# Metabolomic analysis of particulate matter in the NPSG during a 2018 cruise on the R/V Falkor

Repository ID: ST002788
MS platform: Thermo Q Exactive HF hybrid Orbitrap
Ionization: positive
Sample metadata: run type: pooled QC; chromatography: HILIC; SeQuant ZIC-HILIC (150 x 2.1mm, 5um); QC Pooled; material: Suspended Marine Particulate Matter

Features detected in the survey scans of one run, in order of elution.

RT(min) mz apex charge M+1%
6.10 325.164 4.1e4 - -
6.11 118.052 1.3e5 - -
6.11 139.030 9.9e4 - -
6.11 225.123 4.2e4 - -
6.11 99.025 3.7e4 - -
6.13 179.143 5.8e4 - -
6.13 147.081 4.3e4 - -
6.14 130.134 4.3e4 - -
6.14 191.093 3.7e4 - -
6.16 184.064 2.1e5 - -
6.16 233.090 1.5e5 - -
6.16 119.053 1.2e5 - -
6.16 141.054 4.3e4 - -
6.16 367.029 4.3e4 - -
6.16 264.181 3.7e4 - -
6.16 85.029 3.2e4 - -
6.17 116.052 1.4e5 - -
6.17 244.118 4.0e4 - -
6.17 127.112 3.7e4 - -
6.17 167.118 3.7e4 - -
6.19 136.022 4.2e4 - -
6.20 105.045 4.9e4 - -
6.20 466.265 3.5e4 - -
6.23 158.027 5.0e4 - -
6.23 338.181 4.4e4 - -
6.23 272.150 4.4e4 - -
6.23 172.133 4.4e4 - -
6.23 267.121 4.1e4 - -
6.23 207.138 3.8e4 - -
6.25 210.113 6.1e4 - -
6.25 188.092 3.9e4 - -
6.25 147.092 3.5e4 - -
6.25 138.100 3.4e4 - -
6.26 203.092 4.3e4 - -
6.26 290.269 4.2e4 - -
6.26 119.069 4.0e4 - -
6.26 236.150 3.9e4 - -
6.26 124.038 3.7e4 - -
6.28 182.067 1.7e5 - -
6.29 136.076 4.3e4 - -
6.29 184.105 3.8e4 - -
6.31 127.050 3.6e4 - -
6.32 102.067 4.2e4 - -
6.32 85.077 4.2e4 - -
6.34 189.124 4.8e4 - -
6.34 360.238 4.6e4 - -
6.34 334.023 4.0e4 - -
6.35 271.154 9.5e4 - -
6.35 170.089 7.3e4 - -
6.35 244.191 5.8e4 - -
6.35 173.117 4.3e4 - -
6.37 259.118 5.5e4 - -
6.37 185.154 4.9e4 - -
6.37 226.144 4.6e4 - -
6.37 167.143 4.6e4 - -
6.38 376.233 1.1e5 - -
6.38 338.181 5.8e4 - -
6.38 256.264 4.7e4 - -
6.40 95.025 1.6e5 - -
6.40 119.992 5.1e4 - -
6.40 165.063 4.0e4 - -
6.40 336.165 3.8e4 - -
6.41 143.070 6.5e4 - -
6.41 264.181 5.4e4 - -
6.41 164.082 5.1e4 - -
6.41 346.186 4.7e4 - -
6.41 240.123 4.6e4 - -
6.41 130.050 4.5e4 - -
6.41 259.154 4.2e4 - -
6.41 193.109 3.5e4 - -
6.43 378.212 1.6e5 - -
6.43 130.134 5.0e4 - -
6.43 225.124 4.9e4 - -
6.43 316.212 4.6e4 - -
6.43 183.113 4.6e4 - -
6.43 142.086 4.6e4 - -
6.43 274.129 4.2e4 - -
6.45 366.213 1.0e5 - -
6.45 187.144 7.4e4 - -
6.45 196.097 5.3e4 - -
6.45 113.096 5.2e4 - -
6.45 244.118 5.2e4 - -
6.45 434.239 5.1e4 - -
6.45 142.123 4.7e4 - -
6.45 143.107 4.5e4 - -
6.45 148.097 4.2e4 - -
6.45 165.102 3.6e4 - -
6.46 94.546 1.5e5 - -
6.46 324.202 1.4e5 - -
6.46 266.223 9.6e4 - -
6.46 112.084 5.1e4 - -
6.46 304.212 4.2e4 - -
6.46 466.265 3.8e4 - -
6.48 125.045 5.0e4 - -
6.48 193.155 4.8e4 - -
6.49 418.244 6.7e4 - -
6.49 229.107 6.7e4 - -
6.49 438.270 6.6e4 - -
6.49 223.097 6.3e4 - -
6.49 214.108 5.4e4 - -
6.49 299.185 5.1e4 - -
6.49 198.149 4.9e4 - -
6.49 288.144 4.8e4 - -
6.49 198.113 4.5e4 - -
6.49 184.097 4.2e4 - -
6.49 163.133 3.8e4 - -
6.51 408.223 9.6e4 - -
6.51 126.078 7.0e4 - -
6.51 133.102 5.0e4 - -
6.51 454.265 4.1e4 - -
6.51 236.150 3.7e4 - -
6.52 320.171 1.1e5 - -
6.52 106.066 5.8e4 - -
6.54 413.988 7.7e4 - -
6.54 396.037 5.8e4 - -
6.54 354.940 5.6e4 - -
6.54 267.122 4.4e4 - -
6.55 310.186 1.1e5 - -
6.55 306.155 8.6e4 - -
6.55 313.144 6.3e4 - -
6.55 218.103 5.7e4 - -
6.55 172.133 5.4e4 - -
6.55 127.062 5.1e4 - -
6.55 329.280 4.8e4 - -
6.55 147.113 4.2e4 - -
6.57 411.990 1.3e5 - -
6.57 247.167 7.6e4 - -
6.57 374.218 7.0e4 - -
6.57 199.133 6.2e4 - -
6.57 390.212 6.0e4 - -
6.57 442.869 6.0e4 - -
6.57 294.191 5.4e4 - -
6.57 242.150 5.3e4 - -
6.57 136.022 4.9e4 - -
6.57 448.254 4.7e4 - -
6.57 166.071 4.7e4 - -
6.57 193.134 4.5e4 - -
6.57 286.165 4.5e4 - -
6.58 117.756 1.4e5 - -
6.58 118.419 1.3e5 - -
6.58 273.133 8.0e4 - -
6.58 318.155 6.5e4 - -
6.58 297.170 6.1e4 - -
6.58 153.102 5.0e4 - -
6.58 114.055 5.0e4 - -
6.58 173.117 4.6e4 - -
6.60 176.140 2.1e5 - -
6.60 354.051 1.4e5 - -
6.60 172.097 9.0e4 - -
6.60 302.160 8.8e4 - -
6.60 311.186 6.5e4 - -
6.60 327.180 6.5e4 - -
6.60 420.223 5.9e4 - -
6.60 138.066 5.5e4 - -
6.60 394.208 5.3e4 - -
6.60 134.072 4.8e4 - -
6.60 153.128 4.7e4 - -
6.60 378.249 4.6e4 - -
6.60 136.076 4.5e4 - -
6.62 360.202 6.9e4 - -
6.62 224.128 6.1e4 - -
6.62 284.295 6.0e4 - -
6.62 244.191 4.9e4 - -
6.62 444.867 4.2e4 - -
6.63 123.103 1.2e5 - -
6.63 227.280 5.6e4 - -
6.63 240.123 5.3e4 - -
6.63 142.086 5.1e4 - -
6.63 290.269 4.7e4 - -
6.63 207.138 4.1e4 - -
6.63 139.050 4.0e4 - -
6.65 225.208 1.2e5 - -
6.65 171.065 1.1e5 - -
6.65 120.973 7.3e4 - -
6.66 285.030 1.7e5 - -
6.66 86.097 1.2e5 - -
6.66 285.170 9.0e4 - -
6.66 272.150 5.9e4 - -
6.66 183.161 5.2e4 - -
6.66 214.144 5.0e4 - -
6.68 276.144 1.6e5 - -
6.68 275.149 5.7e4 - -
6.68 203.092 5.2e4 - -
6.68 142.055 5.0e4 - -
6.68 343.174 5.0e4 - -
6.68 108.056 5.0e4 - -
6.68 228.160 4.9e4 - -
6.68 418.244 4.6e4 - -
6.68 360.238 4.5e4 - -
6.68 175.112 3.7e4 - -
6.69 112.087 2.1e5 - -
6.69 151.098 2.1e5 - -
6.69 84.056 1.6e5 - -
6.69 150.103 1.6e5 - -
6.69 128.082 1.6e5 - -
6.69 152.057 1.2e5 - -
6.69 102.067 9.1e4 - -
6.69 168.113 7.6e4 - -
6.69 73.077 7.0e4 - -
6.69 189.113 5.9e4 - -
